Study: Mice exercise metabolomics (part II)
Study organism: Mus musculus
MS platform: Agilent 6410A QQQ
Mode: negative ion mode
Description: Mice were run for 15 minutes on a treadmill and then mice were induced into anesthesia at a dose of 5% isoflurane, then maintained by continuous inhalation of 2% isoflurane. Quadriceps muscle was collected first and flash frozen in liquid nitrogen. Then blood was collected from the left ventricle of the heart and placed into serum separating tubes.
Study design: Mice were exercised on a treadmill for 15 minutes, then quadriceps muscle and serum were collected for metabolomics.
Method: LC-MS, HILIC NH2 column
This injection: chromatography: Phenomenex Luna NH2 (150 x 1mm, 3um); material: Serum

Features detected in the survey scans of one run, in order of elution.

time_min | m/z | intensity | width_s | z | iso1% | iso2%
18.94 | 313.914 | 6.9e2 | 12 | - | - | -
18.95 | 274.887 | 9.2e2 | 21 | - | - | -
18.95 | 172.837 | 7.4e2 | 13 | - | - | -
18.97 | 635.361 | 1.0e3 | 22 | - | - | -
18.97 | 269.043 | 7.1e2 | 11 | - | - | -
18.99 | 122.971 | 1.6e3 | 62 | - | - | -
18.99 | 285.103 | 1.2e3 | 19 | - | - | -
18.99 | 440.877 | 8.4e2 | 20 | - | - | -
19.00 | 214.918 | 1.5e3 | 15 | - | - | -
19.00 | 249.042 | 1.4e3 | 33 | - | - | -
19.00 | 338.901 | 8.5e2 | 27 | - | - | -
19.00 | 170.837 | 6.9e2 | 13 | - | - | -
19.00 | 270.937 | 6.9e2 | 6 | - | - | -
19.02 | 249.039 | 1.6e3 | 20 | - | - | -
19.02 | 299.824 | 1.4e3 | 37 | - | - | -
19.02 | 257.926 | 1.4e3 | 24 | - | - | -
19.04 | 255.826 | 1.4e3 | 23 | - | - | -
19.04 | 257.931 | 1.3e3 | 10 | - | - | -
19.04 | 211.936 | 1.0e3 | 17 | - | - | -
19.04 | 390.255 | 7.5e2 | 64 | - | - | -
19.04 | 174.064 | 7.4e2 | 44 | - | - | -
19.05 | 337.902 | 1.0e3 | 26 | - | - | -
19.05 | 488.289 | 7.7e2 | 24 | - | - | -
19.05 | 129.095 | 7.6e2 | 52 | - | - | -
19.05 | 477.269 | 7.1e2 | 22 | - | - | -
19.09 | 176.987 | 9.9e2 | 6 | - | - | -
19.09 | 377.999 | 9.0e2 | 10 | - | - | -
19.10 | 396.867 | 1.5e3 | 47 | - | - | -
19.10 | 192.025 | 1.3e3 | 7 | - | - | -
19.10 | 116.028 | 8.3e2 | 6 | - | - | -
19.12 | 301.015 | 1.6e3 | 8 | - | - | -
19.12 | 411.081 | 1.4e3 | 11 | - | - | -
19.12 | 450.950 | 1.3e3 | 11 | - | - | -
19.12 | 111.014 | 1.3e3 | 5 | - | - | -
19.12 | 338.896 | 7.7e2 | 13 | - | - | -
19.14 | 208.072 | 1.5e3 | 25 | - | - | -
19.14 | 160.845 | 1.1e3 | 83 | - | - | -
19.15 | 111.010 | 1.2e3 | 7 | - | - | -
19.15 | 293.997 | 1.0e3 | 9 | - | - | -
19.15 | 880.023 | 9.7e2 | 162 | - | - | -
19.15 | 374.976 | 9.1e2 | 10 | - | - | -
19.17 | 194.938 | 1.6e3 | 29 | - | - | -
19.17 | 157.124 | 1.4e3 | 8 | - | - | -
19.17 | 257.820 | 1.3e3 | 5 | - | - | -
19.17 | 489.282 | 1.3e3 | 25 | - | - | -
19.17 | 314.908 | 1.1e3 | 21 | - | - | -
19.17 | 141.017 | 9.9e2 | 8 | - | - | -
19.17 | 276.934 | 8.6e2 | 17 | - | - | -
19.17 | 138.973 | 7.2e2 | 9 | - | - | -
19.19 | 186.975 | 1.1e3 | 8 | - | - | -
19.19 | 170.835 | 7.7e2 | 9 | - | - | -
19.20 | 503.280 | 1.5e3 | 43 | - | - | -
19.20 | 259.927 | 1.2e3 | 17 | - | - | -
19.20 | 256.239 | 1.1e3 | 9 | - | - | -
19.22 | 423.276 | 8.5e2 | 13 | - | - | -
19.24 | 285.100 | 1.3e3 | 28 | - | - | -
19.24 | 171.139 | 8.3e2 | 15 | - | - | -
19.25 | 287.919 | 1.8e3 | 8 | - | - | -
19.27 | 152.991 | 8.2e2 | 8 | - | - | -
19.27 | 461.276 | 7.8e2 | 18 | - | - | -
19.27 | 195.816 | 7.5e2 | 10 | - | - | -
19.27 | 289.913 | 7.5e2 | 6 | - | - | -
19.29 | 256.241 | 8.9e2 | 6 | - | - | -
19.29 | 501.265 | 7.1e2 | 42 | - | - | -
19.30 | 257.822 | 1.3e3 | 44 | - | - | -
19.30 | 177.045 | 8.4e2 | 6 | - | - | -
19.32 | 257.929 | 1.4e3 | 19 | - | - | -
19.32 | 311.915 | 8.3e2 | 11 | - | - | -
19.32 | 261.063 | 8.1e2 | 13 | - | - | -
19.35 | 477.266 | 7.8e2 | 16 | - | - | -
19.35 | 170.837 | 6.8e2 | 37 | - | - | -
19.37 | 338.896 | 8.4e2 | 11 | - | - | -
19.37 | 635.358 | 7.1e2 | 41 | - | - | -
19.40 | 314.908 | 1.2e3 | 16 | - | - | -
19.42 | 209.936 | 1.5e3 | 23 | - | - | -
19.42 | 335.905 | 1.2e3 | 36 | - | - | -
19.42 | 325.022 | 1.0e3 | 11 | - | - | -
19.42 | 505.279 | 7.1e2 | 12 | - | - | -
19.44 | 156.951 | 1.4e3 | 48 | - | - | -
19.45 | 214.918 | 1.7e3 | 26 | - | - | -
19.45 | 313.911 | 1.1e3 | 63 | - | - | -
19.45 | 211.935 | 9.1e2 | 22 | - | - | -
19.45 | 209.068 | 7.2e2 | 11 | - | - | -
19.47 | 177.040 | 8.9e2 | 13 | - | - | -
19.47 | 171.141 | 8.4e2 | 17 | - | - | -
19.47 | 352.859 | 8.1e2 | 40 | - | - | -
19.47 | 195.036 | 6.9e2 | 7 | - | - | -
19.49 | 221.845 | 7.7e2 | 18 | - | - | -
19.52 | 219.849 | 1.3e3 | 17 | - | - | -
19.52 | 335.909 | 1.3e3 | 9 | - | - | -
19.52 | 260.923 | 9.2e2 | 24 | - | - | -
19.52 | 338.902 | 8.6e2 | 7 | - | - | -
19.52 | 463.269 | 6.9e2 | 10 | - | - | -
19.52 | 209.071 | 6.9e2 | 9 | - | - | -
19.54 | 197.810 | 8.9e2 | 85 | - | - | -
19.57 | 249.039 | 1.5e3 | 23 | - | - | -
19.57 | 503.282 | 1.3e3 | 11 | - | - | -
19.57 | 193.057 | 1.3e3 | 49 | - | - | -
19.57 | 958.973 | 1.1e3 | 138 | - | - | -
19.57 | 461.281 | 8.6e2 | 17 | - | - | -
19.59 | 268.902 | 8.8e2 | 17 | - | - | -
19.59 | 350.861 | 7.9e2 | 41 | - | - | -
19.60 | 115.080 | 1.0e3 | 53 | - | - | -
19.62 | 488.288 | 6.9e2 | 9 | - | - | -
19.64 | 157.127 | 1.7e3 | 50 | - | - | -
19.65 | 176.050 | 1.4e3 | 16 | - | - | -
19.65 | 289.914 | 9.9e2 | 73 | - | - | -
19.65 | 261.061 | 9.5e2 | 28 | - | - | -
19.65 | 152.944 | 8.2e2 | 16 | - | - | -
19.67 | 165.023 | 1.7e3 | 9 | - | - | -
19.67 | 310.906 | 1.7e3 | 55 | - | - | -
19.67 | 121.033 | 1.3e3 | 42 | - | - | -
19.67 | 134.975 | 8.7e2 | 31 | - | - | -
19.69 | 285.097 | 1.4e3 | 13 | - | - | -
19.69 | 233.049 | 1.4e3 | 29 | - | - | -
19.70 | 138.943 | 8.3e2 | 34 | - | - | -
19.70 | 274.884 | 8.2e2 | 30 | - | - | -
19.70 | 177.043 | 7.5e2 | 13 | - | - | -
19.72 | 230.919 | 1.4e3 | 58 | - | - | -
19.72 | 143.111 | 1.2e3 | 53 | - | - | -
19.72 | 365.891 | 7.9e2 | 19 | - | - | -
19.72 | 1031.979 | 7.2e2 | 99 | - | - | -
19.74 | 194.942 | 1.8e3 | 7 | - | - | -
19.74 | 155.951 | 1.7e3 | 58 | - | - | -
19.74 | 337.902 | 1.3e3 | 49 | - | - | -
19.74 | 141.022 | 1.2e3 | 12 | - | - | -
19.74 | 195.036 | 8.2e2 | 11 | - | - | -
19.75 | 255.826 | 1.4e3 | 59 | - | - | -
19.75 | 176.984 | 1.0e3 | 16 | - | - | -
19.75 | 325.025 | 8.3e2 | 9 | - | - | -
19.75 | 270.944 | 7.0e2 | 9 | - | - | -
19.77 | 208.072 | 1.5e3 | 31 | - | - | -
19.77 | 162.842 | 9.3e2 | 88 | - | - | -
19.79 | 176.985 | 1.2e3 | 64 | - | - | -
19.79 | 173.082 | 7.1e2 | 20 | - | - | -
19.82 | 249.044 | 1.4e3 | 5 | - | - | -
19.82 | 198.959 | 1.2e3 | 23 | - | - | -
19.82 | 290.907 | 9.6e2 | 48 | - | - | -
19.82 | 461.282 | 8.5e2 | 5 | - | - | -
19.84 | 440.877 | 1.0e3 | 4 | - | - | -
19.85 | 335.907 | 1.1e3 | 13 | - | - | -
19.85 | 133.003 | 7.4e2 | 6 | - | - | -
19.85 | 177.046 | 7.0e2 | 4 | - | - | -
19.87 | 260.921 | 1.1e3 | 17 | - | - | -
19.87 | 338.903 | 9.2e2 | 18 | - | - | -
19.89 | 257.929 | 1.5e3 | 30 | - | - | -
19.89 | 274.883 | 9.3e2 | 24 | - | - | -
19.90 | 214.917 | 1.7e3 | 37 | - | - | -
19.90 | 489.281 | 1.4e3 | 95 | - | - | -
19.90 | 230.920 | 1.2e3 | 21 | - | - | -
19.90 | 268.902 | 8.2e2 | 12 | - | - | -
19.92 | 208.072 | 1.6e3 | 11 | - | - | -
19.92 | 449.293 | 1.1e3 | 85 | - | - | -
19.92 | 186.975 | 7.6e2 | 10 | - | - | -
19.94 | 219.846 | 6.9e2 | 5 | - | - | -
19.95 | 259.925 | 1.1e3 | 46 | - | - | -
19.95 | 332.919 | 9.9e2 | 105 | - | - | -
19.95 | 325.026 | 9.6e2 | 18 | - | - | -
19.95 | 261.059 | 9.6e2 | 10 | - | - | -
19.97 | 152.942 | 1.0e3 | 113 | - | - | -
19.99 | 311.912 | 1.0e3 | 40 | - | - | -
19.99 | 121.032 | 7.9e2 | 24 | - | - | -
19.99 | 275.112 | 7.3e2 | 15 | - | - | -
19.99 | 447.276 | 7.0e2 | 26 | - | - | -
20.00 | 196.908 | 1.6e3 | 27 | - | - | -
20.00 | 156.952 | 1.4e3 | 10 | - | - | -
20.00 | 249.042 | 1.3e3 | 13 | - | - | -
20.00 | 293.896 | 7.4e2 | 20 | - | - | -
20.02 | 230.922 | 1.2e3 | 9 | - | - | -
20.04 | 209.939 | 1.7e3 | 25 | - | - | -
20.04 | 380.906 | 8.3e2 | 12 | - | - | -
20.04 | 501.270 | 8.3e2 | 51 | - | - | -
20.04 | 331.924 | 7.1e2 | 22 | - | - | -
20.05 | 248.045 | 7.7e2 | 14 | - | - | -
20.07 | 171.143 | 9.8e2 | 29 | - | - | -
20.07 | 461.277 | 7.8e2 | 5 | - | - | -
20.09 | 259.928 | 1.2e3 | 5 | - | - | -
20.09 | 339.039 | 8.1e2 | 32 | - | - | -
20.09 | 333.805 | 6.8e2 | 9 | - | - | -
20.10 | 186.978 | 8.0e2 | 24 | - | - | -
20.12 | 705.994 | 1.1e3 | 110 | - | - | -
20.12 | 115.080 | 9.8e2 | 45 | - | - | -
20.12 | 477.266 | 8.5e2 | 32 | - | - | -
20.12 | 1041.039 | 7.4e2 | 25 | - | - | -
20.14 | 330.925 | 1.6e3 | 8 | - | - | -
20.14 | 195.816 | 7.6e2 | 13 | - | - | -
20.15 | 209.935 | 1.6e3 | 5 | - | - | -
20.15 | 171.138 | 6.8e2 | 9 | - | - | -
20.19 | 365.893 | 7.8e2 | 24 | - | - | -
20.20 | 155.948 | 1.5e3 | 8 | - | - | -
20.20 | 259.921 | 9.3e2 | 8 | - | - | -
20.20 | 318.887 | 8.9e2 | 45 | - | - | -
20.20 | 160.843 | 7.7e2 | 7 | - | - | -
20.20 | 253.019 | 7.5e2 | 9 | - | - | -
20.22 | 297.828 | 1.5e3 | 12 | - | - | -
20.22 | 294.891 | 9.2e2 | 4 | - | - | -
20.24 | 141.019 | 1.1e3 | 88 | - | - | -
20.24 | 256.241 | 7.0e2 | 18 | - | - | -
20.25 | 194.909 | 1.7e3 | 10 | - | - | -
20.25 | 257.930 | 1.5e3 | 10 | - | - | -
